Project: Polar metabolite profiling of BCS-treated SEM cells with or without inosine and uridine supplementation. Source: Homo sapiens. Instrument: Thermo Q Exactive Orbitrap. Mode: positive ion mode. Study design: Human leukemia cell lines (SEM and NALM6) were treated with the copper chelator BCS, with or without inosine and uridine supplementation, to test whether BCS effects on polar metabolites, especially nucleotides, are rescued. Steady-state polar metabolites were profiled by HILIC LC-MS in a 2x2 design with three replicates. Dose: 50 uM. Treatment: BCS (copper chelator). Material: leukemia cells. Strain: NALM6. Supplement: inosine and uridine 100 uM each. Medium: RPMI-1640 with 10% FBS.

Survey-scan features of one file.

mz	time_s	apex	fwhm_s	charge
675.674	10	1.7e6	15	1
253.104	20	3.5e6	21	1
269.099	23	1.9e7	24	1
647.458	25	2.1e7	104	-
649.464	29	2.3e6	102	-
274.274	29	1.1e6	24	-
648.461	34	9.3e6	104	-
838.555	107	1.5e6	22	1
902.571	110	1.1e6	22	-
632.410	112	1.4e6	20	3
854.570	112	1.3e6	21	2
763.490	113	7.3e6	21	2
832.586	113	3.6e6	32	-
617.732	113	2.1e6	9	3
799.519	113	1.6e6	13	2
733.483	113	1.3e6	21	1
534.356	113	1.2e6	30	-
674.285	113	1.2e6	17	-
391.284	114	1.3e7	28	1
741.478	114	7.3e6	30	2
719.465	114	6.7e6	25	2
785.504	114	6.4e6	24	2
792.588	114	4.4e6	42	1
834.601	114	4.4e6	39	1
851.542	114	2.8e6	21	2
631.412	114	2.4e6	33	2
588.383	114	2.3e6	14	3
603.058	114	2.2e6	18	3
573.707	114	2.0e6	26	3
609.400	114	1.7e6	17	-
895.569	114	1.7e6	15	2
544.357	114	1.5e6	17	3
788.541	114	1.4e6	21	-
727.462	114	1.4e6	22	-
755.493	114	1.3e6	24	2
705.448	114	1.3e6	15	2
764.995	114	1.0e6	23	-
758.567	115	2.8e7	42	1
782.567	115	2.5e7	40	1
810.598	115	2.1e7	51	-
808.583	115	2.1e7	39	1
784.582	115	1.3e7	42	1
766.572	115	8.3e6	42	1
806.568	115	6.4e6	38	1
697.451	115	6.1e6	28	2
807.517	115	6.0e6	19	2
829.530	115	4.5e6	19	2
780.552	115	4.5e6	32	1
730.537	115	3.9e6	40	1
653.928	115	2.5e6	18	2
559.032	115	2.2e6	17	3
873.555	115	2.0e6	22	2
691.433	115	1.9e6	17	2
81.394	115	1.6e6	39	-
887.564	115	1.6e6	30	1
749.474	115	1.5e6	16	2
713.446	115	1.5e6	22	2
468.316	115	1.5e6	26	2
735.961	115	1.4e6	14	2
757.472	115	1.4e6	19	2
86.951	115	1.2e6	37	-
771.487	115	1.2e6	23	2
89.842	115	1.1e6	30	-
689.453	115	1.0e6	22	2
768.587	116	4.5e6	45	-
836.612	116	3.2e6	42	1
756.551	116	3.0e6	37	1
87.399	116	2.1e6	10	-
833.589	116	1.9e6	41	-
918.597	116	1.7e6	31	1
836.543	116	1.6e6	29	-
84.284	116	1.5e6	38	-
821.532	116	1.4e6	22	2
490.330	116	1.3e6	31	2
793.501	116	1.3e6	13	2
683.435	116	1.2e6	21	-
754.535	116	1.2e6	29	-
711.468	116	1.1e6	29	2
962.622	116	1.1e6	25	-
813.618	117	2.4e6	48	-
84.620	117	2.0e6	10	-
747.608	117	1.9e6	49	-
777.506	117	1.5e6	21	2
647.410	117	1.2e6	19	2
727.964	117	1.1e6	18	-
675.438	118	5.4e6	21	2
701.557	118	4.0e6	31	-
904.589	118	4.0e6	34	1
653.426	118	3.6e6	24	-
764.492	118	2.8e6	18	-
725.529	118	1.4e6	55	1
184.073	120	2.9e6	41	-
766.535	120	2.9e6	56	1
627.533	120	2.8e6	30	1
557.011	120	2.1e6	23	-
735.460	120	1.6e6	17	-
704.523	120	1.6e6	41	-
720.551	120	1.5e6	38	1
669.421	120	1.3e6	23	2
740.522	120	1.2e6	53	-
572.021	120	1.0e6	32	-
811.602	121	1.0e7	51	1
706.536	121	5.8e6	42	1
794.603	121	5.0e6	42	1
790.556	121	3.7e6	24	1
446.992	121	2.7e6	38	-
750.540	121	2.0e6	49	1
796.582	121	1.6e6	34	-
827.001	121	1.3e6	24	-
609.901	121	1.3e6	23	-
702.498	121	1.1e6	26	-
779.485	121	1.0e6	24	-
760.582	122	8.6e7	49	1
442.037	122	5.9e7	18	1
786.598	122	4.2e7	52	1
732.552	122	3.0e7	47	1
703.573	122	2.3e7	33	1
788.613	122	2.0e7	42	1
734.567	122	1.5e7	42	1
393.285	122	1.4e7	34	-
474.009	122	9.3e6	18	1
768.551	122	9.1e6	60	1
746.568	122	6.6e6	48	1
746.604	122	4.4e6	39	-
738.948	122	4.3e6	28	2
84.508	122	4.3e6	42	-
744.552	122	4.2e6	40	1
718.573	122	3.6e6	52	1
774.598	122	3.6e6	38	1
724.526	122	3.1e6	59	-
744.589	122	3.0e6	41	1
406.999	122	2.7e6	24	-
769.591	122	2.3e6	39	1
752.556	122	2.3e6	41	1
425.010	122	2.2e6	18	-
716.557	122	2.1e6	41	1
87.399	122	2.1e6	8	-
84.620	122	2.0e6	5	-
487.299	122	1.8e6	30	-
814.629	122	1.8e6	37	1
773.586	122	1.8e6	52	-
702.563	122	1.7e6	30	-
794.565	122	1.5e6	40	1
78.174	122	1.1e6	30	-
733.982	122	1.1e6	22	-
870.992	122	1.1e6	17	-
814.557	122	1.1e6	31	-
813.682	123	2.1e6	33	1
557.346	123	1.6e6	28	3
512.343	123	1.5e6	26	-
509.312	123	1.3e6	26	2
672.408	124	1.1e7	29	-
651.398	124	3.0e6	28	-
498.310	124	2.7e6	28	3
804.486	124	2.0e6	26	2
718.537	124	1.7e6	52	-
379.248	124	1.3e6	23	-
866.035	124	1.0e6	19	-
738.447	125	6.6e6	29	-
760.460	125	4.7e6	26	2
772.583	125	4.0e6	49	-
782.472	125	3.2e6	26	2
84.620	125	1.8e6	6	-
720.587	125	1.5e6	37	-
462.966	125	1.0e6	37	-
394.289	126	3.3e6	34	1
524.371	126	1.9e6	29	-
716.433	128	7.9e6	29	2
824.483	128	4.1e6	24	1
434.312	128	2.3e6	36	-
421.761	128	2.2e6	22	2
542.337	128	2.0e6	30	-
312.325	128	1.6e6	37	-
912.536	128	1.4e6	23	1
327.007	128	1.2e6	31	-
384.295	128	1.1e6	36	-
651.899	128	1.1e6	26	-
694.420	129	1.1e7	28	2
736.431	129	8.8e6	22	1
399.248	129	6.6e6	36	-
376.259	129	6.1e6	33	1
780.457	129	5.6e6	25	1
652.411	129	4.2e6	26	-
527.661	129	3.1e6	22	3
465.285	129	2.7e6	26	2
868.509	129	2.4e6	19	-
483.634	129	2.0e6	28	3
826.497	129	1.7e6	24	-
496.339	129	1.6e6	29	-
401.262	129	1.3e6	22	-
563.346	129	1.2e6	29	-
513.654	129	1.2e6	24	-
650.395	130	1.1e7	29	2
628.381	130	1.1e7	26	2
606.369	130	1.0e7	23	2
160.043	130	8.5e6	15	1
443.272	130	3.9e6	24	2
176.071	130	3.7e6	13	-
512.985	130	3.2e6	29	3
198.185	130	1.8e6	33	-
